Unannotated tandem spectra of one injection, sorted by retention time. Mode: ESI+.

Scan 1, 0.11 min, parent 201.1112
| m/z (Th) | intensity (%) |
| ---: | ---: |
| 101.0574 | 5 |
| 111.0481 | 28 |
| 129.0804 | 99 |
| 147.0411 | 6 |
| 155.0618 | 4 |
| 156.9516 | 4 |
| 168.9682 | 13 |
| 172.9350 | 4 |
| 183.0861 | 100 |

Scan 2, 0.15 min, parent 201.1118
| m/z (Th) | intensity (%) |
| ---: | ---: |
| 101.0959 | 4 |
| 111.0508 | 28 |
| 129.0750 | 98 |
| 147.0948 | 6 |
| 157.0206 | 4 |
| 168.9999 | 15 |
| 173.0876 | 4 |
| 183.1024 | 100 |

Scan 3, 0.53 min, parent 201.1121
| m/z (Th) | intensity (%) |
| ---: | ---: |
| 101.0923 | 5 |
| 111.1080 | 29 |
| 129.1002 | 100 |
| 147.1130 | 8 |
| 157.0226 | 3 |
| 169.0533 | 14 |
| 173.0542 | 4 |
| 183.1203 | 100 |

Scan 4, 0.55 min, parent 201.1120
| m/z (Th) | intensity (%) |
| ---: | ---: |
| 101.1292 | 5 |
| 111.1464 | 28 |
| 129.1017 | 96 |
| 147.0641 | 6 |
| 169.0622 | 12 |
| 173.1392 | 3 |
| 183.1291 | 100 |

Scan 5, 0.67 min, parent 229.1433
| m/z (Th) | intensity (%) |
| ---: | ---: |
| 111.0992 | 7 |
| 129.1030 | 33 |
| 141.1516 | 4 |
| 147.0796 | 44 |
| 193.1255 | 10 |
| 196.9929 | 3 |
| 211.1600 | 100 |

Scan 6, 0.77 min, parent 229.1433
| m/z (Th) | intensity (%) |
| ---: | ---: |
| 111.0953 | 7 |
| 129.1029 | 37 |
| 141.0770 | 4 |
| 147.0634 | 41 |
| 193.1169 | 11 |
| 211.1303 | 100 |

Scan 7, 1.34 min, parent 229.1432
| m/z (Th) | intensity (%) |
| ---: | ---: |
| 111.1148 | 7 |
| 129.1030 | 38 |
| 141.1510 | 4 |
| 147.1180 | 42 |
| 193.1311 | 13 |
| 211.1983 | 100 |

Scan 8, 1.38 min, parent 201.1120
| m/z (Th) | intensity (%) |
| ---: | ---: |
| 101.0748 | 4 |
| 111.0874 | 30 |
| 129.0675 | 99 |
| 147.0919 | 6 |
| 165.1054 | 3 |
| 169.0162 | 11 |
| 183.0949 | 100 |

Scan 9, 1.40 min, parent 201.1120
| m/z (Th) | intensity (%) |
| ---: | ---: |
| 101.1106 | 4 |
| 111.0949 | 29 |
| 129.0680 | 92 |
| 147.0598 | 7 |
| 169.0295 | 12 |
| 183.1058 | 100 |

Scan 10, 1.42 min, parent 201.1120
| m/z (Th) | intensity (%) |
| ---: | ---: |
| 111.0741 | 31 |
| 129.0717 | 100 |
| 147.0615 | 7 |
| 169.0408 | 10 |
| 183.0709 | 99 |

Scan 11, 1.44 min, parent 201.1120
| m/z (Th) | intensity (%) |
| ---: | ---: |
| 101.0773 | 4 |
| 111.0851 | 29 |
| 129.0645 | 93 |
| 147.0432 | 7 |
| 155.0013 | 4 |
| 156.9918 | 3 |
| 168.9738 | 12 |
| 183.0784 | 100 |

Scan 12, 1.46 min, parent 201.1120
| m/z (Th) | intensity (%) |
| ---: | ---: |
| 101.1044 | 4 |
| 111.0934 | 30 |
| 129.0811 | 97 |
| 147.0718 | 7 |
| 154.9719 | 3 |
| 165.1606 | 3 |
| 169.0218 | 11 |
| 183.1058 | 100 |

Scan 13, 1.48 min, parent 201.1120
| m/z (Th) | intensity (%) |
| ---: | ---: |
| 101.1173 | 4 |
| 111.1026 | 30 |
| 129.0640 | 100 |
| 147.0925 | 8 |
| 155.0081 | 3 |
| 157.0030 | 3 |
| 168.9979 | 11 |
| 173.1690 | 3 |
| 183.1275 | 100 |

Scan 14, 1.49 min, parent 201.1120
| m/z (Th) | intensity (%) |
| ---: | ---: |
| 101.1104 | 3 |
| 111.1139 | 29 |
| 129.1008 | 98 |
| 147.0856 | 6 |
| 155.0405 | 4 |
| 157.0196 | 3 |
| 169.0427 | 10 |
| 173.0410 | 3 |
| 183.1191 | 100 |

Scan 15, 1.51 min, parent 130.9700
| m/z (Th) | intensity (%) |
| ---: | ---: |
| 84.9921 | 100 |
| 87.1145 | 15 |
| 98.9955 | 18 |
| 103.0443 | 3 |
| 113.0114 | 13 |

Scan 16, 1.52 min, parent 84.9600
| m/z (Th) | intensity (%) |
| ---: | ---: |
| 55.0816 | 6 |
| 59.0805 | 5 |
| 67.0316 | 100 |
| 69.0848 | 6 |
| 70.1015 | 11 |

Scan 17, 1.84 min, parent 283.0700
| m/z (Th) | intensity (%) |
| ---: | ---: |
| 140.9451 | 5 |
| 152.9803 | 42 |
| 214.8267 | 21 |
| 217.2050 | 15 |
| 219.1881 | 12 |
| 222.9095 | 10 |
| 225.0009 | 13 |
| 239.1144 | 100 |
| 245.0155 | 9 |
| 247.0080 | 7 |

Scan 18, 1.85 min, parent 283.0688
| m/z (Th) | intensity (%) |
| ---: | ---: |
| 152.9463 | 33 |
| 157.1260 | 4 |
| 214.8238 | 13 |
| 217.1403 | 15 |
| 219.2043 | 16 |
| 223.0400 | 6 |
| 224.8701 | 5 |
| 239.0901 | 100 |
| 240.2345 | 5 |
| 245.0202 | 8 |

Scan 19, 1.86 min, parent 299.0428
| m/z (Th) | intensity (%) |
| ---: | ---: |
| 113.0442 | 12 |
| 114.9976 | 9 |
| 180.9994 | 35 |
| 182.9293 | 10 |
| 230.9358 | 100 |
| 239.0838 | 53 |
| 240.9910 | 22 |
| 251.9953 | 8 |
| 260.9490 | 18 |
| 263.0541 | 35 |

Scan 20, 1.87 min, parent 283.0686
| m/z (Th) | intensity (%) |
| ---: | ---: |
| 140.9855 | 6 |
| 152.9267 | 38 |
| 214.8224 | 6 |
| 217.1619 | 14 |
| 219.1215 | 15 |
| 223.0409 | 6 |
| 224.9302 | 4 |
| 239.0697 | 100 |
| 240.1309 | 9 |
| 265.1367 | 4 |

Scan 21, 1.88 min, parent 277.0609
| m/z (Th) | intensity (%) |
| ---: | ---: |
| 97.0038 | 12 |
| 151.0608 | 15 |
| 203.0375 | 11 |
| 208.8738 | 100 |
| 217.1101 | 41 |
| 219.0582 | 63 |
| 233.0930 | 14 |
| 238.8378 | 13 |
| 240.9179 | 20 |
| 259.2495 | 46 |

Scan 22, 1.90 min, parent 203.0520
| m/z (Th) | intensity (%) |
| ---: | ---: |
| 113.1302 | 10 |
| 143.1009 | 100 |
| 144.0784 | 9 |
| 146.0760 | 3 |
| 160.0952 | 13 |
| 184.9830 | 70 |

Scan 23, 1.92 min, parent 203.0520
| m/z (Th) | intensity (%) |
| ---: | ---: |
| 72.0982 | 6 |
| 113.0447 | 11 |
| 116.1187 | 27 |
| 133.1672 | 10 |
| 143.0560 | 100 |
| 158.1435 | 59 |
| 160.1067 | 7 |
| 172.1466 | 8 |
| 175.0894 | 13 |
| 185.1702 | 44 |

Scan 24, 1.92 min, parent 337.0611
| m/z (Th) | intensity (%) |
| ---: | ---: |
| 175.0840 | 24 |
| 203.1170 | 100 |
| 204.0382 | 70 |
| 217.0657 | 63 |
| 221.0613 | 12 |
| 233.0950 | 21 |
| 247.1207 | 89 |
| 279.1255 | 66 |
| 291.1252 | 12 |
| 293.1407 | 12 |

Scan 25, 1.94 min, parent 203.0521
| m/z (Th) | intensity (%) |
| ---: | ---: |
| 116.1354 | 71 |
| 126.1382 | 3 |
| 143.0573 | 34 |
| 158.1203 | 100 |
| 172.1811 | 84 |
| 185.0533 | 36 |

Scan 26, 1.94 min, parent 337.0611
| m/z (Th) | intensity (%) |
| ---: | ---: |
| 175.0877 | 23 |
| 203.0919 | 100 |
| 204.0458 | 74 |
| 217.1002 | 70 |
| 221.1040 | 13 |
| 233.1068 | 20 |
| 247.1295 | 89 |
| 279.1489 | 69 |
| 291.1251 | 12 |
| 293.1653 | 13 |

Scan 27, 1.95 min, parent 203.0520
| m/z (Th) | intensity (%) |
| ---: | ---: |
| 88.1038 | 28 |
| 115.1371 | 15 |
| 116.1291 | 32 |
| 133.1777 | 28 |
| 143.0665 | 11 |
| 158.1849 | 62 |
| 159.2054 | 3 |
| 172.1174 | 100 |
| 185.0753 | 13 |

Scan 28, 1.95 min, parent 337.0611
| m/z (Th) | intensity (%) |
| ---: | ---: |
| 175.0546 | 22 |
| 203.0578 | 100 |
| 203.9870 | 71 |
| 217.0699 | 64 |
| 221.0638 | 13 |
| 233.0377 | 19 |
| 247.0835 | 89 |
| 279.1105 | 60 |
| 291.0651 | 12 |
| 293.1220 | 11 |

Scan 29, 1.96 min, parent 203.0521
| m/z (Th) | intensity (%) |
| ---: | ---: |
| 88.0377 | 32 |
| 116.0672 | 52 |
| 125.1524 | 10 |
| 133.1099 | 42 |
| 143.1369 | 14 |
| 158.1151 | 70 |
| 172.1458 | 100 |
| 175.2235 | 4 |
| 185.1063 | 32 |
| 186.1479 | 7 |

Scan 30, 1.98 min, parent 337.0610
| m/z (Th) | intensity (%) |
| ---: | ---: |
| 175.0773 | 25 |
| 203.1196 | 100 |
| 204.0387 | 70 |
| 217.1085 | 63 |
| 221.1083 | 11 |
| 233.1161 | 21 |
| 247.1372 | 85 |
| 279.1484 | 62 |
| 291.1139 | 10 |
| 293.1589 | 12 |

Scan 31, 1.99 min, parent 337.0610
| m/z (Th) | intensity (%) |
| ---: | ---: |
| 175.0735 | 26 |
| 203.0798 | 100 |
| 204.0242 | 78 |
| 217.0830 | 65 |
| 221.0672 | 12 |
| 233.1043 | 21 |
| 247.0879 | 91 |
| 279.1297 | 65 |
| 291.0962 | 13 |
| 293.1331 | 13 |

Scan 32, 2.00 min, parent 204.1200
| m/z (Th) | intensity (%) |
| ---: | ---: |
| 60.0912 | 14 |
| 85.0730 | 100 |
| 144.2454 | 8 |
| 145.0644 | 84 |

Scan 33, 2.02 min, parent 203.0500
| m/z (Th) | intensity (%) |
| ---: | ---: |
| 115.0169 | 14 |
| 116.0542 | 40 |
| 126.0944 | 42 |
| 133.1371 | 20 |
| 143.1072 | 40 |
| 158.0975 | 52 |
| 172.1975 | 78 |
| 175.1916 | 5 |
| 185.1003 | 100 |
| 186.1281 | 12 |

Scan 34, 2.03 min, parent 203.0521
| m/z (Th) | intensity (%) |
| ---: | ---: |
| 115.1421 | 37 |
| 128.0255 | 5 |
| 133.1367 | 63 |
| 143.0738 | 100 |
| 146.1068 | 14 |
| 158.0950 | 76 |
| 159.0848 | 5 |
| 160.1317 | 8 |
| 175.1102 | 9 |
| 186.1577 | 34 |

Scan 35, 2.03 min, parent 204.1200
| m/z (Th) | intensity (%) |
| ---: | ---: |
| 85.0361 | 100 |
| 144.1683 | 6 |
| 145.0594 | 89 |

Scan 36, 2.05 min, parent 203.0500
| m/z (Th) | intensity (%) |
| ---: | ---: |
| 100.1150 | 58 |
| 132.0955 | 4 |
| 143.0785 | 51 |
| 150.0314 | 4 |
| 158.1740 | 63 |
| 160.0906 | 4 |
| 172.1510 | 52 |
| 175.1476 | 17 |
| 185.1360 | 100 |
| 186.1198 | 22 |

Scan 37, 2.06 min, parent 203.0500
| m/z (Th) | intensity (%) |
| ---: | ---: |
| 100.1200 | 100 |
| 116.1011 | 25 |
| 125.1322 | 23 |
| 126.1070 | 17 |
| 143.0661 | 36 |
| 158.1453 | 43 |
| 172.1927 | 40 |
| 175.1504 | 20 |
| 185.1471 | 93 |
| 186.1593 | 29 |

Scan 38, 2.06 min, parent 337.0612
| m/z (Th) | intensity (%) |
| ---: | ---: |
| 175.1385 | 22 |
| 203.1412 | 100 |
| 204.0533 | 68 |
| 217.1256 | 61 |
| 221.1121 | 11 |
| 233.1515 | 19 |
| 247.1661 | 82 |
| 279.1867 | 60 |
| 291.1522 | 11 |
| 293.1977 | 11 |

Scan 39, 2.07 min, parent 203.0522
| m/z (Th) | intensity (%) |
| ---: | ---: |
| 100.1005 | 100 |
| 116.0891 | 26 |
| 125.1196 | 44 |
| 126.1423 | 22 |
| 133.1653 | 44 |
| 143.0977 | 44 |
| 158.1644 | 47 |
| 172.1377 | 69 |
| 175.0020 | 22 |
| 185.1470 | 73 |

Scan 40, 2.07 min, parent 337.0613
| m/z (Th) | intensity (%) |
| ---: | ---: |
| 175.0543 | 24 |
| 203.0509 | 100 |
| 203.9935 | 69 |
| 217.0483 | 66 |
| 221.0564 | 12 |
| 233.0798 | 19 |
| 247.0802 | 88 |
| 279.1012 | 61 |
| 291.0919 | 11 |
| 293.1251 | 12 |

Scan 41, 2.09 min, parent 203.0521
| m/z (Th) | intensity (%) |
| ---: | ---: |
| 88.1040 | 17 |
| 100.1315 | 100 |
| 116.0853 | 60 |
| 143.1435 | 68 |
| 158.1712 | 85 |
| 159.1621 | 17 |
| 161.1213 | 10 |
| 172.1813 | 40 |
| 175.1125 | 30 |
| 185.1325 | 82 |

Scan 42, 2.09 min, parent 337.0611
| m/z (Th) | intensity (%) |
| ---: | ---: |
| 175.1059 | 23 |
| 203.1012 | 100 |
| 204.0441 | 71 |
| 217.0961 | 63 |
| 221.1133 | 11 |
| 233.1217 | 20 |
| 247.1156 | 89 |
| 279.1453 | 62 |
| 291.1110 | 11 |
| 293.1631 | 12 |

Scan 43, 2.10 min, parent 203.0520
| m/z (Th) | intensity (%) |
| ---: | ---: |
| 88.0657 | 13 |
| 125.1572 | 29 |
| 126.1010 | 14 |
| 133.0551 | 23 |
| 143.1318 | 44 |
| 158.1635 | 35 |
| 172.1931 | 55 |
| 175.0796 | 16 |
| 185.0983 | 100 |
| 186.0992 | 24 |

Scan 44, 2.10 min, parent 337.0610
| m/z (Th) | intensity (%) |
| ---: | ---: |
| 175.1029 | 24 |
| 203.1265 | 100 |
| 204.0477 | 72 |
| 217.1129 | 64 |
| 221.1190 | 12 |
| 233.1186 | 18 |
| 247.1395 | 95 |
| 279.1230 | 67 |
| 291.1375 | 12 |
| 293.2682 | 13 |

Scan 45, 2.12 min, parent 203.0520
| m/z (Th) | intensity (%) |
| ---: | ---: |
| 100.1158 | 68 |
| 125.1624 | 46 |
| 126.0646 | 24 |
| 129.1595 | 10 |
| 143.0873 | 38 |
| 149.9902 | 9 |
| 160.1460 | 30 |
| 172.1048 | 73 |
| 175.1121 | 28 |
| 185.0665 | 100 |

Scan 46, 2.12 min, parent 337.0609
| m/z (Th) | intensity (%) |
| ---: | ---: |
| 175.1256 | 22 |
| 203.1310 | 100 |
| 204.0677 | 70 |
| 217.1147 | 64 |
| 221.1372 | 12 |
| 233.1203 | 20 |
| 247.1573 | 92 |
| 279.1625 | 65 |
| 291.1524 | 12 |
| 293.2159 | 13 |

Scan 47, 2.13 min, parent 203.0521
| m/z (Th) | intensity (%) |
| ---: | ---: |
| 88.1088 | 30 |
| 125.1571 | 24 |
| 126.0790 | 25 |
| 133.1640 | 42 |
| 143.0991 | 49 |
| 158.1159 | 100 |
| 160.0105 | 40 |
| 172.2240 | 69 |
| 175.1421 | 24 |
| 185.0501 | 86 |

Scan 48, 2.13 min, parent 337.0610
| m/z (Th) | intensity (%) |
| ---: | ---: |
| 175.1060 | 23 |
| 203.1257 | 100 |
| 204.0445 | 70 |
| 217.1031 | 66 |
| 221.1295 | 11 |
| 233.1341 | 19 |
| 247.1251 | 85 |
| 279.1469 | 63 |
| 291.1252 | 11 |
| 293.1553 | 11 |

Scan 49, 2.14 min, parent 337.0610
| m/z (Th) | intensity (%) |
| ---: | ---: |
| 175.0734 | 24 |
| 203.0966 | 100 |
| 204.0200 | 71 |
| 217.0834 | 65 |
| 221.0821 | 12 |
| 233.0672 | 19 |
| 247.0857 | 85 |
| 279.1251 | 65 |
| 291.1088 | 12 |
| 293.1345 | 13 |

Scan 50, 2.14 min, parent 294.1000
| m/z (Th) | intensity (%) |
| ---: | ---: |
| 132.0968 | 17 |
| 133.0747 | 8 |
| 160.0961 | 100 |
| 161.0630 | 65 |
| 247.1289 | 6 |
| 248.1196 | 10 |

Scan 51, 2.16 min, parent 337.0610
| m/z (Th) | intensity (%) |
| ---: | ---: |
| 175.0703 | 23 |
| 203.1044 | 100 |
| 204.0402 | 73 |
| 217.0932 | 70 |
| 221.0862 | 13 |
| 233.1158 | 20 |
| 247.1365 | 91 |
| 279.1435 | 67 |
| 291.1264 | 13 |
| 293.1557 | 12 |

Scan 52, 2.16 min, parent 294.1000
| m/z (Th) | intensity (%) |
| ---: | ---: |
| 132.0953 | 17 |
| 133.0977 | 9 |
| 160.1009 | 100 |
| 161.0694 | 69 |
| 247.1487 | 6 |
| 248.1504 | 12 |

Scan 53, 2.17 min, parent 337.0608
| m/z (Th) | intensity (%) |
| ---: | ---: |
| 175.0931 | 25 |
| 203.0894 | 100 |
| 204.0240 | 72 |
| 217.0831 | 66 |
| 221.0970 | 12 |
| 233.0770 | 19 |
| 247.1003 | 92 |
| 279.1096 | 61 |
| 291.0864 | 11 |
| 293.1537 | 13 |

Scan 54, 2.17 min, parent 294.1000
| m/z (Th) | intensity (%) |
| ---: | ---: |
| 132.0808 | 18 |
| 133.0943 | 8 |
| 160.0645 | 100 |
| 161.0520 | 65 |
| 247.1195 | 7 |
| 248.1606 | 10 |

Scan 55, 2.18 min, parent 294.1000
| m/z (Th) | intensity (%) |
| ---: | ---: |
| 132.1118 | 18 |
| 133.1091 | 10 |
| 160.0881 | 100 |
| 161.0791 | 75 |
| 247.1384 | 6 |
| 248.1330 | 11 |

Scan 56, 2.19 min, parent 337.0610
| m/z (Th) | intensity (%) |
| ---: | ---: |
| 175.0838 | 23 |
| 203.0778 | 100 |
| 204.0292 | 73 |
| 217.0795 | 68 |
| 221.0929 | 14 |
| 233.0912 | 21 |
| 247.1092 | 91 |
| 279.1439 | 63 |
| 291.0751 | 12 |
| 293.1228 | 10 |

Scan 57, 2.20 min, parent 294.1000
| m/z (Th) | intensity (%) |
| ---: | ---: |
| 132.1104 | 18 |
| 133.0937 | 11 |
| 160.0817 | 100 |
| 161.0653 | 78 |
| 247.1573 | 7 |
| 248.1406 | 13 |

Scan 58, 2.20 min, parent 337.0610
| m/z (Th) | intensity (%) |
| ---: | ---: |
| 175.0898 | 23 |
| 203.0958 | 100 |
| 204.0052 | 68 |
| 217.0827 | 62 |
| 221.0959 | 11 |
| 233.0977 | 20 |
| 247.1108 | 90 |
| 279.1119 | 63 |
| 291.1136 | 12 |
| 293.1501 | 11 |

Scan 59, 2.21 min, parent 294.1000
| m/z (Th) | intensity (%) |
| ---: | ---: |
| 132.1234 | 19 |
| 133.1085 | 10 |
| 160.0645 | 100 |
| 161.0676 | 85 |
| 247.1624 | 5 |
| 248.1557 | 13 |

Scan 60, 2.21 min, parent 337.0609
| m/z (Th) | intensity (%) |
| ---: | ---: |
| 175.0643 | 22 |
| 203.0624 | 100 |
| 203.9942 | 72 |
| 217.0630 | 63 |
| 221.0549 | 12 |
| 233.0861 | 21 |
| 247.0844 | 90 |
| 279.0820 | 63 |
| 291.0998 | 13 |
| 293.1051 | 11 |

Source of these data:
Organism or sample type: Homo sapiens
Instrument: LTQ Orbitrap Velos (Thermo Scientific)
Material: maternal plasma
Study: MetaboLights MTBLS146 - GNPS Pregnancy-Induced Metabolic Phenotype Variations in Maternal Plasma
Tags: Homo sapiens
Repository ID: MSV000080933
